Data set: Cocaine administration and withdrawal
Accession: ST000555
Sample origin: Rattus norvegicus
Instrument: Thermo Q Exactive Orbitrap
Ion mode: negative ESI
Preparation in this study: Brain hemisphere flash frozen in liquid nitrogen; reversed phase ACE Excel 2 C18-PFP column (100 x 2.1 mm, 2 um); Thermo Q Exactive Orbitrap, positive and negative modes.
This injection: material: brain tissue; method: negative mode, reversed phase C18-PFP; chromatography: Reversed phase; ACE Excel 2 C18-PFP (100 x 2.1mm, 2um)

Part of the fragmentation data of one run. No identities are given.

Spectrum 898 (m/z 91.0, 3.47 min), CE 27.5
**trace, ≤ 10 %** 58.9, 70.9, 88.9
**dominant, > 70 %** 90.9

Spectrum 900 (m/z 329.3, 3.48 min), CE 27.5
**trace, ≤ 10 %** 253.1, 267.2, 285.1, 312.1
**minor, 10–30 %** 272.3
**major, 30–70 %** 311.2
**dominant, > 70 %** 271.2

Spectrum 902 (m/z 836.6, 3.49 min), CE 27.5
**trace, ≤ 10 %** 398.5, 428.4, 503.3, 522.5, 626.4, 689.6, 701.4
**minor, 10–30 %** 818.4, 819.4
**major, 30–70 %** 521.4, 807.6
**dominant, > 70 %** 806.5

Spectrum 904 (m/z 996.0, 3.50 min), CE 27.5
**trace, ≤ 10 %** 732.4, 914.9, 938.3, 939.5, 942.1, 943.1, 950.8, 955.9, 956.9, 965.6, 968.8, 969.8, 974.6, 981.4, 985.4
**minor, 10–30 %** 964.6, 973.6
**major, 30–70 %** 978.6
**dominant, > 70 %** 977.8

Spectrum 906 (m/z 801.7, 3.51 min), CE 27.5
**trace, ≤ 10 %** 375.2, 664.5, 724.1, 757.4, 794.1
**minor, 10–30 %** 756.5, 783.4, 784.2
**dominant, > 70 %** 792.4, 793.1

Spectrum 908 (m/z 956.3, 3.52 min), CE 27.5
**trace, ≤ 10 %** 609.4, 634.5, 895.2, 896.8, 897.4, 904.0, 926.4, 937.3, 938.2, 939.3, 939.9
**minor, 10–30 %** 925.4
**major, 30–70 %** 935.2
**dominant, > 70 %** 934.2

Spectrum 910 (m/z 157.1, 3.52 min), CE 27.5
**trace, ≤ 10 %** 85.0, 95.0, 96.9, 98.9, 111.0, 112.4, 113.1, 124.8, 127.0, 129.0, 137.9, 139.1, 141.0
**dominant, > 70 %** 157.1

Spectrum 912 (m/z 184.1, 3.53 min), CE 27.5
**trace, ≤ 10 %** 56.9, 72.0, 83.2, 91.8, 96.2, 96.8, 101.1, 107.0, 112.9, 121.1, 123.2, 125.0, 126.1, 127.1, 135.0, 136.0, 137.1, 138.1, 143.0, 153.2, 153.9, 155.9, 167.0, 168.1, 169.1
**minor, 10–30 %** 69.1, 73.0, 92.9, 108.6, 139.8, 141.0, 155.2, 166.1
**major, 30–70 %** 89.0, 165.0
**dominant, > 70 %** 139.0

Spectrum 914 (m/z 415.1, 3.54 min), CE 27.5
**trace, ≤ 10 %** 247.0, 253.1, 272.0, 287.2, 299.3, 300.3, 317.3, 337.1, 339.2, 341.1, 353.0, 380.4, 382.9, 386.1, 406.2
**minor, 10–30 %** 338.1, 354.2, 356.1, 370.2, 371.3, 396.3, 398.1
**major, 30–70 %** 397.1
**dominant, > 70 %** 355.1

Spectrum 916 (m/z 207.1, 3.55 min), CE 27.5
**trace, ≤ 10 %** 100.3, 101.0, 109.0, 134.1, 135.0, 136.1, 149.1, 163.2, 167.8, 173.9, 176.0, 178.1, 178.8, 192.3, 198.5, 207.0
**minor, 10–30 %** 79.1, 162.4, 164.1, 167.0, 189.0
**dominant, > 70 %** 96.9

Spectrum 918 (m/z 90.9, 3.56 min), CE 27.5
**trace, ≤ 10 %** 59.0, 70.9, 89.0
**dominant, > 70 %** 90.9

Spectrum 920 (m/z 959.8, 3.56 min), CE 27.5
**trace, ≤ 10 %** 676.3, 742.0, 841.0, 854.7, 869.9, 875.2, 895.7, 896.6, 904.4, 906.9, 910.6, 911.4, 912.1, 915.1, 916.2, 917.7, 930.1, 933.0, 937.4, 938.4
**minor, 10–30 %** 905.6, 913.4, 914.2, 926.8, 936.5, 943.1
**major, 30–70 %** 919.8, 920.6, 928.3, 929.1, 935.7
**dominant, > 70 %** 941.8, 942.4

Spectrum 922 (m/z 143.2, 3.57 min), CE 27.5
**trace, ≤ 10 %** 98.8, 102.9, 111.0, 113.1, 114.0, 125.0
**dominant, > 70 %** 143.0

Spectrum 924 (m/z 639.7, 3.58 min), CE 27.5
**trace, ≤ 10 %** 264.1, 372.0, 395.4, 415.5, 477.3, 504.2, 528.0, 551.2, 552.6, 574.3, 580.2, 594.1, 596.3, 601.5, 603.0, 607.8, 613.8, 628.1
**minor, 10–30 %** 595.3, 604.8, 605.7, 609.7, 612.8, 621.1, 622.5, 627.3, 629.6
**major, 30–70 %** 598.9, 608.9, 615.6, 619.6, 623.6, 625.5
**dominant, > 70 %** 614.8, 618.8, 624.8

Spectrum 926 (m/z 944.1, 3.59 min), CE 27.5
**trace, ≤ 10 %** 515.2, 627.4, 687.2, 697.1, 758.4, 799.7, 817.2, 822.5, 823.5, 827.6, 832.0, 833.1, 835.1, 870.8, 875.4, 882.9, 891.0, 924.2, 927.3
**minor, 10–30 %** 801.3, 850.2, 871.7, 890.2, 900.7, 903.6, 904.7, 914.5, 920.3, 925.4, 935.5
**major, 30–70 %** 800.5, 849.2, 913.3, 923.2
**dominant, > 70 %** 912.2, 922.2

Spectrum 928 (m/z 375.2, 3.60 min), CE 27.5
**trace, ≤ 10 %** 163.9, 331.5
**minor, 10–30 %** 332.2
**dominant, > 70 %** 243.1

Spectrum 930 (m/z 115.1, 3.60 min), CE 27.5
**trace, ≤ 10 %** 59.0, 71.0, 96.9
**dominant, > 70 %** 115.1

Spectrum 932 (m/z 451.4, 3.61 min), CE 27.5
**trace, ≤ 10 %** 333.2, 351.3, 368.3
**minor, 10–30 %** 226.2, 367.2, 434.4
**major, 30–70 %** 433.3
**dominant, > 70 %** 225.1

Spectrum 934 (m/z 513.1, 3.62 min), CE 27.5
**trace, ≤ 10 %** 468.0, 493.9, 495.3, 496.3
**dominant, > 70 %** 451.5

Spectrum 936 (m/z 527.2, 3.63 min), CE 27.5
**trace, ≤ 10 %** 256.7, 325.0, 341.1, 353.3, 365.3, 376.1, 406.4, 410.4, 431.0, 438.4, 465.4, 466.4, 467.2, 468.3, 469.1, 470.9, 482.3, 484.1, 494.2, 500.3, 505.2, 507.4, 511.1
**minor, 10–30 %** 483.5, 498.3, 508.1, 509.0, 510.2
**dominant, > 70 %** 451.4

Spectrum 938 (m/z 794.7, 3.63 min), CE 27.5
**trace, ≤ 10 %** 742.4, 743.5, 777.4
**minor, 10–30 %** 776.7, 786.6
**dominant, > 70 %** 785.6

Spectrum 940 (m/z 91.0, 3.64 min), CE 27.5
**trace, ≤ 10 %** 58.9, 71.0, 89.0
**dominant, > 70 %** 90.9

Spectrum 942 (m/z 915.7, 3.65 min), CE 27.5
**trace, ≤ 10 %** 375.2, 766.1, 792.9, 803.0, 882.9, 884.8, 898.5, 908.2
**minor, 10–30 %** 897.6
**dominant, > 70 %** 906.6, 907.2

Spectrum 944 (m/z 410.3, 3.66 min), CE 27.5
**trace, ≤ 10 %** 154.2, 219.2, 282.1, 293.3, 329.2, 348.1, 349.2, 365.1, 366.2, 367.1, 369.2, 375.3, 391.2
**minor, 10–30 %** 128.0, 264.1, 393.2
**major, 30–70 %** 263.1, 281.2
**dominant, > 70 %** 331.2, 392.1

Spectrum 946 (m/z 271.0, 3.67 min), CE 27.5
**dominant, > 70 %** 227.1

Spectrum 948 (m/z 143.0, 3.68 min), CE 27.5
**trace, ≤ 10 %** 99.1, 102.9, 114.0, 125.0
**dominant, > 70 %** 143.0

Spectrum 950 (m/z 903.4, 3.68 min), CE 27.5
**trace, ≤ 10 %** 415.3, 448.3, 454.2, 470.3, 471.3, 506.3, 510.3, 511.3, 529.3, 568.6, 585.4, 624.2, 676.5, 697.4, 846.5, 859.2, 868.3, 870.9
**minor, 10–30 %** 397.2, 414.3, 562.2, 563.2, 567.5, 620.4, 641.3, 732.4, 733.5, 738.4, 755.4, 789.4, 790.4
**major, 30–70 %** 505.3, 619.4, 754.3, 886.4
**dominant, > 70 %** 885.3

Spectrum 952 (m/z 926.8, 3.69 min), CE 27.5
**trace, ≤ 10 %** 785.1, 789.8, 798.2, 799.2, 813.8, 814.4, 827.0, 834.1, 853.4, 854.5, 883.1, 894.9, 904.7, 905.8, 908.3, 908.9, 909.6, 910.7
**minor, 10–30 %** 918.6
**dominant, > 70 %** 917.7

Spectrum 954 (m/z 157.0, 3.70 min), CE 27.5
**trace, ≤ 10 %** 71.0, 87.0, 99.0, 111.2, 112.9, 125.0, 128.3, 138.0, 139.1
**dominant, > 70 %** 157.1

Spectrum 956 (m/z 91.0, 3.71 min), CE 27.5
**trace, ≤ 10 %** 59.0, 70.9, 88.9
**dominant, > 70 %** 90.9

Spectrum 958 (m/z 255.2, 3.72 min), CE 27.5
**trace, ≤ 10 %** 73.9, 86.8, 125.1, 133.7, 137.1, 168.2, 175.2, 182.2, 192.2, 193.2, 195.2, 196.3, 201.2, 211.1, 212.1, 219.1, 220.4, 225.7, 227.4, 237.9, 240.0, 242.0
**minor, 10–30 %** 131.1, 180.4, 181.0, 183.0, 197.4, 199.1, 200.1, 210.0
**major, 30–70 %** 167.1, 198.1, 255.2
**dominant, > 70 %** 237.0

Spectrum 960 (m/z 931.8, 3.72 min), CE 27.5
**trace, ≤ 10 %** 710.1, 713.4, 714.7, 734.0, 760.6, 776.9, 811.9, 833.3, 836.7, 841.7, 842.9, 877.4, 878.1, 883.7, 888.5, 893.0, 901.6, 908.6, 909.4, 910.9, 915.0, 921.8
**minor, 10–30 %** 851.7, 863.6, 886.4, 887.0, 887.7, 900.9, 910.1, 912.7, 913.9, 921.0
**major, 30–70 %** 850.7, 862.7, 872.8
**dominant, > 70 %** 871.8

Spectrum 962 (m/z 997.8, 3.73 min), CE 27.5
**trace, ≤ 10 %** 352.2, 485.2, 612.7, 648.7, 709.9, 710.6, 720.4, 736.8, 772.8, 775.4, 822.5, 823.4, 860.8, 897.5, 898.8, 916.3, 924.5, 925.3, 951.4, 953.2, 966.6, 979.0, 981.0, 989.2
**minor, 10–30 %** 719.4, 738.7, 745.4, 746.1, 764.9, 831.9, 898.1, 960.2, 980.1, 988.5
**dominant, > 70 %** 774.0, 774.7

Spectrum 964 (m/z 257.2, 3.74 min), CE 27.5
**trace, ≤ 10 %** 196.1
**minor, 10–30 %** 240.1
**major, 30–70 %** 195.2
**dominant, > 70 %** 239.1

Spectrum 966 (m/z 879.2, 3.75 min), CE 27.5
**trace, ≤ 10 %** 483.4, 484.8, 591.3, 617.9, 620.0, 627.9, 646.3, 647.2, 704.1, 704.8, 712.8, 713.7, 734.0, 751.2, 779.5, 819.8, 833.4, 841.9, 848.3, 860.6, 861.5, 862.3
**minor, 10–30 %** 482.2, 627.1, 656.6, 870.0, 870.6
**dominant, > 70 %** 655.6

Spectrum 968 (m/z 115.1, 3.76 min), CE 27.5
**trace, ≤ 10 %** 58.9, 71.0, 96.9
**dominant, > 70 %** 115.0

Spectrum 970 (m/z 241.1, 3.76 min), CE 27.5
**trace, ≤ 10 %** 197.0, 223.0, 241.1
**minor, 10–30 %** 199.0
**dominant, > 70 %** 198.0

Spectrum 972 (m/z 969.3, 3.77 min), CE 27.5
**trace, ≤ 10 %** 612.8, 648.3, 711.2, 718.9, 720.3, 736.8, 737.6, 739.7, 775.5, 803.4, 827.4, 836.1, 861.4, 870.0, 870.6, 904.7, 909.7, 931.3, 932.0, 932.6
**minor, 10–30 %** 709.9, 710.5, 719.5, 738.7, 746.5, 765.2, 822.9, 831.8, 869.0, 938.3, 951.2, 952.0, 960.2
**dominant, > 70 %** 745.8, 773.8, 774.7

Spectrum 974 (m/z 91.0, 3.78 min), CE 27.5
**trace, ≤ 10 %** 58.9, 70.9, 89.0
**dominant, > 70 %** 91.0

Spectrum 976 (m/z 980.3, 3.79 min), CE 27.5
**trace, ≤ 10 %** 670.5, 671.5, 719.3, 720.3, 722.1, 750.5, 775.4, 776.2, 829.3, 834.3, 843.4, 844.1, 847.1, 856.6, 876.8, 879.9, 880.6, 881.4, 936.3, 949.5, 957.1, 962.7, 963.6, 970.9, 971.7
**minor, 10–30 %** 721.1, 741.2, 742.5, 749.5, 757.5, 784.1, 786.0, 833.5, 842.7
**dominant, > 70 %** 756.7, 785.2
